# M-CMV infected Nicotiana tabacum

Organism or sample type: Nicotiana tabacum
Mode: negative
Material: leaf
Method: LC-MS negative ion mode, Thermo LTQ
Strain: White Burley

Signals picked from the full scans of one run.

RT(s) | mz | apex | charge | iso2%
37 | 575.0 | 4.6e3 | - | -
37 | 786.0 | 4.4e3 | - | -
37 | 537.0 | 4.1e3 | - | -
37 | 806.9 | 4.0e3 | - | -
37 | 458.0 | 3.8e3 | - | -
37 | 577.0 | 3.4e3 | - | -
38 | 589.0 | 7.2e3 | - | -
38 | 623.7 | 6.8e3 | - | -
38 | 724.1 | 6.5e3 | - | -
38 | 632.8 | 6.3e3 | - | -
38 | 718.0 | 6.0e3 | - | -
38 | 276.1 | 5.8e3 | - | -
38 | 715.9 | 5.8e3 | - | -
38 | 460.9 | 5.7e3 | - | -
38 | 778.4 | 5.7e3 | - | -
38 | 608.7 | 5.6e3 | - | -
38 | 572.7 | 5.6e3 | - | -
38 | 573.9 | 5.6e3 | - | -
38 | 716.9 | 5.4e3 | - | -
38 | 559.0 | 5.4e3 | - | -
38 | 714.7 | 5.4e3 | - | -
38 | 761.8 | 5.3e3 | - | -
38 | 690.0 | 5.3e3 | - | -
38 | 750.8 | 5.3e3 | 1 | -
38 | 824.0 | 5.3e3 | - | -
38 | 700.7 | 5.1e3 | - | -
38 | 544.8 | 5.0e3 | - | -
38 | 560.1 | 5.0e3 | - | -
38 | 547.9 | 5.0e3 | - | -
38 | 634.7 | 5.0e3 | - | -
38 | 886.1 | 5.0e3 | - | -
38 | 507.9 | 4.8e3 | - | -
38 | 950.5 | 4.8e3 | - | -
38 | 428.9 | 4.8e3 | - | -
38 | 828.6 | 4.7e3 | - | -
38 | 624.8 | 4.7e3 | - | -
38 | 614.6 | 4.6e3 | - | -
38 | 874.2 | 4.5e3 | - | -
38 | 692.8 | 4.5e3 | - | -
38 | 818.4 | 4.4e3 | - | -
